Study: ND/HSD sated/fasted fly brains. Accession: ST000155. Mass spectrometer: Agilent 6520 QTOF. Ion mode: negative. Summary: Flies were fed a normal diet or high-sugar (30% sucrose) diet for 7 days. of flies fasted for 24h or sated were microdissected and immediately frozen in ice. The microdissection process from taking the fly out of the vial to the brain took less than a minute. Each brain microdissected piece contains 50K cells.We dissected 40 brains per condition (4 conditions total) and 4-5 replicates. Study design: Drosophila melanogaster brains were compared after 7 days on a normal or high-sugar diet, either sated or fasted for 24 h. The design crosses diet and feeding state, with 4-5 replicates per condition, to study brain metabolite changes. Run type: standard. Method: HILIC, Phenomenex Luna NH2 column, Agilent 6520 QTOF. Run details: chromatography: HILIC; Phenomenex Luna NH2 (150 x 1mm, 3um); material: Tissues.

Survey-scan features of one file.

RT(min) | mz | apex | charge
19.78 | 120.039 | 6.1e2 | -
19.80 | 248.975 | 1.1e3 | -
19.81 | 115.078 | 6.7e2 | -
19.81 | 284.979 | 6.1e2 | -
19.83 | 255.233 | 1.3e3 | -
19.83 | 291.082 | 1.3e3 | -
19.83 | 256.896 | 5.7e2 | -
19.83 | 350.851 | 5.7e2 | -
19.83 | 285.102 | 5.5e2 | -
19.85 | 369.002 | 1.3e3 | -
19.85 | 176.980 | 8.5e2 | -
19.85 | 176.935 | 8.1e2 | -
19.85 | 122.133 | 7.0e2 | -
19.85 | 77.121 | 6.8e2 | -
19.85 | 166.139 | 6.1e2 | -
19.85 | 372.855 | 5.4e2 | -
19.86 | 364.981 | 5.8e2 | -
19.88 | 270.879 | 8.7e2 | -
19.91 | 335.906 | 7.0e2 | -
19.93 | 294.882 | 1.0e3 | -
19.93 | 376.940 | 7.1e2 | -
19.96 | 174.057 | 5.5e2 | -
19.98 | 807.993 | 5.8e2 | -
20.01 | 350.851 | 7.1e2 | -
20.03 | 283.266 | 5.5e2 | -
20.05 | 272.879 | 1.3e3 | -
20.05 | 152.934 | 9.9e2 | -
20.05 | 361.076 | 9.4e2 | -
20.05 | 380.903 | 6.0e2 | -
20.08 | 291.086 | 1.1e3 | -
20.08 | 374.852 | 5.3e2 | -
20.10 | 248.972 | 1.3e3 | -
20.10 | 176.044 | 9.4e2 | -
20.10 | 235.916 | 6.2e2 | -
20.11 | 176.930 | 1.0e3 | -
20.11 | 283.263 | 8.6e2 | -
20.11 | 390.865 | 8.4e2 | -
20.11 | 174.059 | 6.9e2 | -
20.11 | 177.042 | 5.8e2 | -
20.11 | 318.884 | 5.8e2 | -
20.13 | 141.016 | 8.6e2 | -
20.16 | 212.909 | 6.4e2 | -
20.16 | 500.837 | 6.0e2 | -
20.18 | 390.867 | 1.1e3 | -
20.20 | 330.901 | 1.3e3 | -
20.20 | 137.934 | 8.1e2 | -
20.20 | 358.879 | 7.8e2 | -
20.21 | 150.936 | 1.3e3 | -
20.21 | 248.975 | 1.2e3 | -
20.21 | 372.860 | 1.2e3 | -
20.21 | 354.850 | 8.6e2 | -
20.21 | 306.076 | 6.3e2 | -
20.21 | 285.100 | 5.4e2 | -
20.21 | 353.856 | 5.3e2 | -
20.23 | 594.776 | 9.3e2 | -
20.25 | 416.960 | 9.7e2 | -
20.25 | 439.872 | 6.0e2 | -
20.25 | 265.039 | 5.3e2 | -
20.25 | 115.077 | 5.3e2 | -
20.26 | 533.817 | 5.7e2 | -
20.26 | 374.859 | 5.4e2 | -
20.30 | 199.170 | 5.8e2 | -
20.31 | 440.869 | 1.1e3 | -
20.31 | 432.826 | 5.7e2 | -
20.33 | 173.077 | 9.0e2 | -
20.33 | 227.200 | 6.0e2 | -
20.36 | 181.013 | 1.0e3 | -
20.36 | 134.973 | 8.9e2 | -
20.36 | 611.144 | 5.5e2 | -
20.36 | 177.897 | 5.3e2 | -
20.38 | 176.923 | 1.3e3 | -
20.38 | 506.815 | 9.6e2 | -
20.38 | 380.905 | 7.7e2 | -
20.40 | 638.781 | 6.2e2 | -
20.40 | 122.968 | 6.1e2 | -
20.40 | 348.863 | 5.5e2 | -
20.43 | 155.061 | 6.7e2 | -
20.43 | 171.138 | 5.2e2 | -
20.45 | 275.882 | 7.3e2 | -
20.45 | 198.955 | 7.1e2 | -
20.45 | 517.848 | 5.4e2 | -
20.46 | 552.817 | 9.7e2 | -
20.46 | 212.914 | 7.6e2 | -
20.46 | 439.876 | 6.3e2 | -
20.48 | 176.045 | 8.0e2 | -
20.48 | 364.982 | 6.7e2 | -
20.50 | 259.919 | 1.2e3 | -
20.50 | 691.974 | 9.3e2 | -
20.50 | 413.831 | 6.0e2 | -
20.50 | 141.018 | 5.3e2 | -
20.51 | 371.869 | 5.8e2 | -
20.51 | 577.820 | 5.6e2 | -
20.53 | 354.856 | 9.5e2 | -
20.53 | 380.899 | 7.3e2 | -
20.53 | 441.872 | 5.7e2 | -
20.56 | 285.041 | 5.4e2 | -
20.58 | 59.015 | 8.2e2 | -
20.58 | 254.909 | 7.5e2 | -
20.60 | 291.083 | 6.4e2 | -
20.60 | 233.047 | 5.4e2 | -
20.61 | 494.939 | 8.2e2 | -
20.61 | 439.871 | 7.8e2 | -
20.61 | 283.262 | 5.9e2 | -
20.63 | 143.108 | 8.9e2 | -
20.63 | 196.916 | 8.3e2 | -
20.63 | 432.831 | 6.5e2 | -
20.63 | 260.916 | 6.0e2 | -
20.65 | 579.816 | 6.0e2 | -
20.65 | 306.077 | 5.4e2 | -
20.66 | 330.906 | 1.0e3 | -
20.66 | 186.986 | 9.1e2 | -
20.68 | 494.942 | 6.7e2 | -
20.68 | 416.270 | 5.7e2 | -
20.70 | 533.816 | 9.9e2 | -
20.70 | 254.906 | 8.9e2 | -
20.70 | 122.968 | 5.4e2 | -
20.71 | 195.910 | 6.8e2 | -
20.73 | 416.871 | 8.6e2 | -
20.73 | 490.798 | 7.2e2 | -
20.73 | 283.266 | 6.4e2 | -
20.73 | 78.045 | 6.4e2 | -
20.75 | 173.075 | 1.0e3 | -
20.75 | 442.868 | 7.3e2 | -
20.76 | 176.928 | 8.9e2 | -
20.76 | 212.913 | 8.8e2 | -
20.76 | 174.059 | 5.2e2 | -
20.78 | 577.815 | 7.7e2 | -
20.78 | 550.769 | 5.7e2 | -
20.80 | 176.046 | 9.9e2 | -
20.81 | 380.905 | 9.8e2 | -
20.81 | 672.752 | 6.3e2 | -
20.81 | 413.825 | 5.9e2 | -
20.83 | 252.922 | 1.0e3 | -
20.86 | 313.899 | 7.1e2 | -
20.86 | 596.804 | 5.9e2 | -
20.86 | 1031.993 | 5.3e2 | -
20.88 | 173.075 | 1.0e3 | -
20.88 | 273.885 | 6.1e2 | -
20.90 | 595.778 | 7.9e2 | -
20.90 | 291.088 | 6.5e2 | -
20.90 | 141.016 | 6.5e2 | -
20.90 | 287.914 | 5.5e2 | -
20.91 | 270.927 | 6.6e2 | -
20.91 | 435.086 | 5.6e2 | -
20.93 | 260.921 | 7.2e2 | -
20.95 | 358.880 | 9.0e2 | -
20.95 | 416.270 | 8.3e2 | -
20.95 | 553.818 | 6.9e2 | -
20.96 | 196.906 | 1.2e3 | -
20.96 | 311.903 | 1.1e3 | -
20.96 | 137.025 | 9.0e2 | -
20.96 | 198.953 | 7.7e2 | -
20.96 | 595.788 | 7.1e2 | -
20.96 | 181.013 | 6.8e2 | -
20.96 | 283.263 | 6.2e2 | -
20.98 | 364.977 | 5.9e2 | -
21.00 | 983.992 | 6.1e2 | -
21.00 | 216.916 | 5.5e2 | -
21.03 | 533.811 | 9.4e2 | -
21.05 | 596.796 | 8.0e2 | -
21.05 | 550.764 | 7.4e2 | -
21.05 | 374.857 | 7.2e2 | -
21.05 | 478.830 | 5.7e2 | -
21.06 | 196.905 | 1.1e3 | -
21.06 | 152.931 | 9.3e2 | -
21.06 | 155.060 | 7.4e2 | -
21.06 | 477.838 | 6.1e2 | -
21.06 | 273.880 | 5.7e2 | -
21.08 | 364.889 | 1.1e3 | -
21.08 | 457.831 | 1.1e3 | -
21.08 | 354.855 | 9.7e2 | -
21.08 | 519.848 | 9.3e2 | -
21.08 | 517.850 | 8.6e2 | -
21.08 | 171.137 | 6.3e2 | -
21.10 | 371.869 | 1.1e3 | -
21.10 | 176.980 | 9.7e2 | -
21.11 | 248.970 | 9.0e2 | -
21.11 | 366.886 | 7.1e2 | -
21.11 | 441.871 | 6.8e2 | -
21.11 | 501.839 | 5.4e2 | -
21.13 | 138.936 | 1.2e3 | -
21.13 | 212.913 | 9.8e2 | -
21.13 | 630.795 | 7.3e2 | -
21.13 | 339.897 | 6.6e2 | -
21.13 | 168.964 | 6.3e2 | -
21.13 | 554.815 | 6.1e2 | -
21.15 | 350.854 | 6.9e2 | -
21.16 | 435.083 | 6.7e2 | -
21.18 | 208.069 | 8.6e2 | -
21.21 | 287.912 | 7.2e2 | -
21.21 | 291.085 | 6.6e2 | -
21.21 | 431.831 | 6.1e2 | -
21.21 | 235.916 | 5.6e2 | -
21.23 | 439.875 | 1.1e3 | -
21.23 | 413.858 | 8.7e2 | -
21.23 | 553.816 | 8.5e2 | -
21.23 | 254.907 | 8.3e2 | -
21.23 | 306.075 | 6.3e2 | -
21.25 | 580.814 | 9.2e2 | -
21.25 | 551.820 | 5.8e2 | -
